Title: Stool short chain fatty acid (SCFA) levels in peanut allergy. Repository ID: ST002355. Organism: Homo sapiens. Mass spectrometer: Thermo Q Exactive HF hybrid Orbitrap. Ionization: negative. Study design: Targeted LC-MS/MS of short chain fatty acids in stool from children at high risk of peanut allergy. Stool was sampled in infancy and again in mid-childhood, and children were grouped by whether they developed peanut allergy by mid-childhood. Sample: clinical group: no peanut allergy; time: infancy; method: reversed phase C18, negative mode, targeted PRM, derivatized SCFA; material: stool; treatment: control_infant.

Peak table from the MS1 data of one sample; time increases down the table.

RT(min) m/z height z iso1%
6.82 215.034 1.3e4 - -
6.82 295.095 1.1e4 - -
6.82 339.133 1.8e4 - -
6.82 284.090 1.8e4 - -
6.82 222.078 1.8e4 - -
6.82 313.106 1.6e4 - -
6.82 171.040 1.6e4 - -
6.82 180.060 1.6e4 - -
6.82 261.099 1.5e4 - -
6.82 265.085 1.5e4 - -
6.82 195.067 1.5e4 - -
6.82 161.056 1.4e4 - -
6.82 330.132 1.4e4 - -
6.82 342.132 1.4e4 - -
6.82 299.090 1.4e4 - -
6.82 283.106 1.3e4 - -
6.82 228.099 1.3e4 - -
6.82 180.052 1.3e4 - -
6.82 323.138 1.2e4 - -
6.82 192.060 1.1e4 - -
6.83 225.055 1.3e4 - -
6.84 352.854 2.5e4 - -
6.84 171.831 1.3e4 - -
6.84 165.019 1.3e4 - -
6.84 174.996 1.1e4 - -
6.84 255.822 3.5e4 - -
6.84 386.232 2.7e4 - -
6.85 432.237 2.6e4 - -
6.85 273.017 1.3e4 - -
6.85 163.941 1.3e4 - -
6.86 201.802 1.2e4 - -
6.87 247.924 1.8e4 - -
6.87 151.025 1.0e4 - -
6.87 189.923 1.4e4 - -
6.87 188.100 1.2e4 - -
6.87 266.883 1.1e4 - -
6.87 237.888 1.0e4 - -
6.87 253.121 1.5e4 - -
6.87 217.092 1.5e4 - -
6.87 172.072 1.4e4 - -
